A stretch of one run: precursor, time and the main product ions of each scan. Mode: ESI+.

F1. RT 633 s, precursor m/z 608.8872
121.0970 156
135.0071 251
137.0171 107
158.9664 297
197.9819 127
200.9517 999
201.9576 150
226.9442 372
227.9559 141
244.9933 139
257.0531 153
265.9578 141
268.9432 219
270.9710 240
271.9795 107
298.9113 130
310.9173 156
336.9287 245
341.1078 228
363.2485 196
375.9312 118
443.9456 110
447.8918 156
474.7845 179
475.1966 182
575.4175 225
605.4160 113
607.3861 113

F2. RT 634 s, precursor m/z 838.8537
135.0028 210
154.0513 127
200.9532 205
226.9516 805
227.9566 111
228.9516 104
241.1124 131
270.9865 152
294.9386 134
303.1244 134
362.9293 773
363.9207 171
430.9165 999
431.9128 143
432.9104 143
498.9046 275
502.9058 111
545.8521 108
566.8948 226
574.1972 108
642.2664 131
677.7563 120
706.8428 122
760.8591 104
767.1854 108
770.9328 138
778.8160 136
836.5771 125

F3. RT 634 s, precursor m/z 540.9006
129.9908 125
132.9866 120
135.0042 250
150.1294 94
156.1481 87
158.9625 145
198.9579 103
200.9538 999
201.9650 145
226.9520 85
249.1606 118
250.1763 96
253.1060 116
269.9424 91
300.1829 94
312.8862 87
334.8594 89
339.1559 98
381.3147 118
385.2655 116
424.1742 138
502.4892 120
507.3232 147
537.5702 87
537.8009 96
538.6132 85
538.7983 94
539.3528 163

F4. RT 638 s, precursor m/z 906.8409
129.9934 207
158.9684 194
175.9583 172
195.0590 159
226.9523 566
311.9303 156
336.9394 169
362.9275 557
363.9401 162
426.9260 200
430.9104 999
430.9942 200
431.9179 461
459.9098 143
465.2259 204
498.9055 623
515.8909 197
542.9190 156
556.5486 153
566.8944 652
567.8879 239
634.8939 232
657.7689 216
688.7344 153
702.8187 162
833.9106 169
903.0627 146
904.5683 150

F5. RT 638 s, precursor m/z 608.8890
132.9852 165
135.0065 227
151.1508 163
158.9655 178
175.9531 129
200.8607 134
200.9538 999
202.9930 155
203.0695 108
203.9923 147
226.9575 351
265.9612 132
268.9795 114
270.9812 201
271.1183 147
311.9268 108
336.9342 150
361.4319 108
366.8931 137
379.9323 178
380.9622 111
427.2468 114
438.2924 119
446.9131 137
466.8658 111
526.2349 139
541.9039 121
605.3798 111

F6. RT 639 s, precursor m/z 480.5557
162.9530 693
205.1565 580
226.9545 983
230.9293 451
232.9206 999
242.0504 790
256.2764 725
268.3010 725
270.2964 725
284.3038 548
343.0824 596
343.1340 822
345.1757 403
413.2738 419
421.2007 564
436.4652 677
478.3102 403
479.0243 435

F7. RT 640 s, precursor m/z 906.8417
158.9667 178
202.9554 152
226.9541 665
242.9265 198
294.9431 156
342.8674 195
353.1809 156
355.8940 152
362.9222 736
363.9282 146
377.2602 175
430.9136 999
432.9152 165
479.2012 201
498.9015 814
499.7044 175
504.8202 172
529.1451 182
563.9327 143
566.8831 804
568.9107 152
634.8738 340
635.3696 146
702.8699 159
703.8665 169
763.2870 185
770.8658 149
833.5341 182

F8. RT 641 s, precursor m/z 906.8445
158.9622 175
159.9650 127
221.0785 145
226.9513 897
241.0829 157
244.9747 175
275.2239 238
294.9391 187
325.1610 181
362.9200 809
381.2925 154
430.9127 999
432.9174 136
458.9497 133
498.8956 398
498.9897 154
499.9549 181
501.9147 142
512.9338 145
566.8742 139
568.8882 220
625.8702 151
634.8939 278
636.8865 136
702.8560 260
702.9015 139
704.8709 172
835.0637 151

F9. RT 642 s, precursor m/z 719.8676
135.0051 198
158.9677 400
191.9234 181
200.9486 178
226.9504 999
242.9188 154
294.9459 164
309.9865 195
310.9247 349
311.0201 164
324.9422 205
326.9039 277
336.9228 188
362.9251 304
378.9084 346
395.8857 236
447.8895 168
447.9232 178
448.9431 222
449.2341 181
512.9833 274
515.1944 188
550.1903 164
573.7878 175
590.8456 209
623.8852 157
651.5145 188
685.9258 267

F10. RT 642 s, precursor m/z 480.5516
99.0404 133
158.9611 131
162.9412 51
200.9461 133
217.1106 128
228.2253 148
230.0569 170
230.9265 190
232.0534 102
237.1347 162
256.2580 148
258.1314 122
270.3101 176
276.3443 136
293.1675 131
347.8618 71
351.1806 105
381.3042 113
398.8770 74
401.9713 54
423.1839 122
441.2470 74
476.1708 125
477.2702 94
478.3185 60
480.5495 999

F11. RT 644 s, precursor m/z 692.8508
90.9752 140
135.0073 169
158.9648 337
200.9513 229
223.0966 165
226.9524 999
265.9688 165
276.9319 146
294.9401 146
336.9340 293
337.9472 156
352.8930 143
353.2296 140
361.0675 153
404.9221 210
419.0454 169
420.8889 286
441.3125 143
469.2637 191
471.2100 143
472.9223 143
483.2745 159
509.8542 146
525.2929 162
558.4786 223
625.8094 150
689.6985 172
691.2988 185

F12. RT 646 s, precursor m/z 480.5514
97.1174 968
226.9357 609
228.2296 812
230.8105 640
230.9254 859
256.2722 905
263.1322 578
272.9094 702
273.0278 687
277.9628 562
297.9867 999
301.2144 702
313.2838 250
347.9976 609
350.9665 562
372.1673 734
384.2462 734
394.8356 687
414.8029 640
437.1332 468
477.3687 484
478.7786 984

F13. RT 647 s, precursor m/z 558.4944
90.9767 246
121.0003 328
148.9313 282
150.1286 220
158.9639 584
193.0919 195
200.9485 272
216.9251 549
218.9242 200
226.9487 999
230.9276 246
230.9488 200
231.0607 200
240.9166 302
266.9706 246
298.9212 282
308.9139 225
348.8878 266
349.8550 231
357.1453 277
372.8534 287
377.8813 241
433.2705 225
435.8967 220
493.3256 297
549.8369 220
556.3051 200
556.4224 200

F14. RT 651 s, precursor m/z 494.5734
150.1243 393
158.9643 483
164.9374 303
181.0895 360
226.9551 999
235.0842 164
256.9672 344
279.1552 368
305.8710 205
332.8845 229
360.1414 270
376.1477 508
382.2903 147
385.1791 352
406.2946 188
446.3099 278
476.2388 426
492.4261 205

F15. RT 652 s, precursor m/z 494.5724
123.0447 57
158.9674 67
176.9588 47
202.9515 51
226.9436 67
226.9646 30
246.9556 30
268.3052 28
281.2426 39
292.9668 58
299.1304 64
342.9357 38
357.1472 62
362.2275 60
366.9128 58
371.1564 64
382.3080 38
412.8495 32
423.2090 42
423.3441 49
432.2557 41
435.2607 37
448.9900 48
452.3657 47
476.2974 39
492.2427 47
492.5423 47
494.5650 999

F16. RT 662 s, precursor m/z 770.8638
158.9639 228
184.0733 237
185.0775 96
226.9532 999
227.9561 137
228.9501 79
229.9721 66
294.9413 188
295.9410 94
362.9288 622
363.9309 116
420.9001 78
430.9190 315
431.9155 119
432.9258 69
466.8723 90
485.3707 75
498.8976 237
522.0669 74
566.8786 68
568.8854 97
589.8034 91
633.3732 62
692.5224 59
703.5695 59
709.8548 65
768.4133 74
768.5980 74

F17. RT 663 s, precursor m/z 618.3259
135.0081 95
158.9666 229
195.1011 95
226.9511 113
232.9393 97
233.1124 85
254.0675 87
275.9507 88
295.0618 88
298.9133 92
301.2265 99
315.0568 170
317.0625 128
334.0566 87
335.0703 130
348.9997 92
484.3234 81
493.7813 81
511.3050 125
517.5929 85
521.2275 999
522.2417 441
523.2291 620
524.2283 196
535.5259 97
547.4368 93
554.4905 114
588.8082 99

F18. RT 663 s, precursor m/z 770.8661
106.9516 59
158.9669 208
184.0747 297
185.0742 174
200.9583 61
226.9539 999
227.9477 69
276.9306 66
294.9418 312
295.1204 71
362.9288 921
363.9081 83
363.9595 75
363.9954 71
364.9424 61
378.8998 78
417.2171 64
430.9156 359
433.9135 66
474.9360 99
498.9520 75
499.8993 61
566.9062 64
580.9590 61
624.8484 78
634.8558 71
679.8918 64
702.8687 62

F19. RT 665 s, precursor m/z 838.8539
135.0079 113
162.9455 85
226.9529 858
227.9662 96
229.2210 83
285.1369 109
294.9411 120
344.8544 86
362.9267 956
363.9294 160
366.9163 85
382.2921 105
393.0836 86
404.8977 92
404.9258 88
412.8697 79
430.9173 999
431.9268 85
498.9018 470
499.9033 118
520.7847 100
524.8620 85
566.9010 92
567.9169 101
634.8895 178
702.4501 96
702.8679 85
835.5961 75

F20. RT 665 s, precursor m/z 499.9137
90.9798 56
137.0156 37
140.9618 50
141.9868 59
158.9657 999
159.9692 43
165.0532 67
168.0944 42
226.2806 37
226.9544 663
230.0080 37
230.9326 45
247.9159 60
255.1299 80
298.9124 51
322.8647 35
375.2044 45
390.3382 38
413.2701 78
422.8487 55
435.2399 46
456.3194 41
457.2594 33
459.2617 41
463.7637 51
487.4682 50
497.5754 120
498.2796 67

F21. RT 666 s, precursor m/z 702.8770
90.9748 44
135.0067 41
158.9652 197
175.0763 43
200.9549 68
226.9512 999
228.9561 78
265.9708 45
270.9689 40
294.9391 150
301.9113 38
335.9510 44
352.8316 37
353.2729 38
362.9262 354
363.9207 74
364.9486 59
371.2410 39
430.9104 73
431.1023 40
433.1460 40
498.9328 37
515.8912 40
537.1752 50
566.8026 56
567.3997 43
601.1760 39
647.3722 37

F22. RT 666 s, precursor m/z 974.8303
226.9544 517
227.9632 164
228.9568 161
268.9708 129
270.9851 183
293.1476 151
298.9654 142
362.9264 552
430.9116 999
431.9291 148
446.9095 158
473.9248 151
498.8987 526
542.9378 154
567.8834 135
588.9471 148
591.4952 132
608.8663 148
634.8823 227
699.7985 167
702.8592 227
703.7789 129
703.8634 135
711.1951 148
725.8223 186
812.8380 135
826.2264 142
910.8348 164

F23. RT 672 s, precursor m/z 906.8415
129.9929 123
158.9659 146
226.9522 598
270.9796 126
294.9394 126
311.0158 129
362.9265 645
363.9337 123
364.9369 180
430.9170 999
431.8984 121
431.9326 123
437.1706 140
448.9541 123
498.9017 721
499.9038 146
504.4936 129
505.8981 140
561.4304 188
566.8877 432
567.0370 182
634.8837 247
643.8856 121
703.8978 143
711.0864 157
728.8362 123
759.2397 152
814.0104 121

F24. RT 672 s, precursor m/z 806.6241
133.0718 133
135.0119 128
158.9658 180
226.9523 484
242.9295 125
265.9669 241
294.8583 128
330.2426 175
330.9338 123
335.1847 128
362.9259 186
379.8970 141
396.9024 112
401.9333 131
415.9953 128
417.8890 133
420.8886 131
430.9081 267
463.8814 118
469.8974 125
498.8726 165
532.9008 123
537.9525 154
566.8754 128
615.8521 125
639.8569 123
708.8964 115
806.6293 999

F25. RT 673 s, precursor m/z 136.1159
70.0465 42
92.0467 21
94.0671 122
103.0559 62
104.0519 59
105.0592 69
106.0666 475
107.0670 64
115.0509 36
116.0478 48
118.0696 46
120.0815 767
121.0894 999
121.8623 37
122.0916 279
122.8440 20
124.0743 62
124.0957 46
132.0861 44
134.0984 206
136.1122 605

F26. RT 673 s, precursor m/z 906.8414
158.9675 194
200.9495 150
216.9177 174
226.9514 999
242.9319 190
265.9767 147
270.9720 177
294.9315 398
304.9866 180
308.9581 140
362.9286 388
407.1402 177
430.9074 418
498.9072 404
531.8569 220
537.0005 157
545.8591 157
558.8759 157
566.8911 681
634.8744 561
702.8611 441
760.8341 160
770.8430 551
771.8713 274
773.3059 204
792.6193 184
838.8199 147
887.0284 150

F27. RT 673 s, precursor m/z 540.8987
123.0449 96
129.9865 170
135.0031 283
137.0587 90
158.9684 245
200.9536 999
201.9579 92
202.8951 84
202.9927 113
226.9484 157
228.9541 92
263.1249 128
265.9539 80
270.9709 124
271.9986 100
273.1716 86
288.8871 86
298.9141 121
317.9071 84
343.2311 86
385.1779 84
445.2875 84
466.8423 82
478.2285 100
484.2840 105
493.3435 86
538.5819 88
539.3043 98

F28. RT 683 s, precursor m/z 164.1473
91.0588 98
92.0602 77
93.0577 64
104.0501 69
106.0639 124
107.0762 79
120.0784 100
121.0891 254
134.0992 609
135.1048 999
136.1109 249
144.0326 57
144.0900 93
146.1060 122
147.0831 93
147.1857 55
148.1130 248
149.1153 329
162.1073 89

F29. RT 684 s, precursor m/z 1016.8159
158.9680 179
226.9496 999
242.9354 151
265.9576 261
294.9229 185
296.9531 151
311.9180 179
362.9198 330
373.1963 233
378.9003 158
401.9372 161
422.9566 182
498.8750 179
540.8932 237
564.9089 227
605.8905 161
605.9937 185
608.8764 367
610.9666 216
676.8691 244
679.5017 151
680.1400 172
691.4755 175
724.3076 175
744.8960 179
779.7918 172
805.8027 227
996.7350 237

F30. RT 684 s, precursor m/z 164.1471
104.0470 93
106.0654 99
107.0762 94
120.0801 88
121.0856 67
131.0773 48
132.0811 178
133.0809 79
134.0970 822
135.0395 57
135.0557 50
135.1052 999
135.1343 33
135.9151 28
136.1071 93
137.0893 90
144.0279 40
146.0580 34
146.0983 156
147.0986 73
148.1143 206
149.1193 271
150.1267 67
162.0997 56
162.1246 87

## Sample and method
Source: Porites compressa
MS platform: maXis
Method: maXis
Health: bleached
Material: coral
Data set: Coral Workshop Data Hawaii Institute of Marine Biology
MassIVE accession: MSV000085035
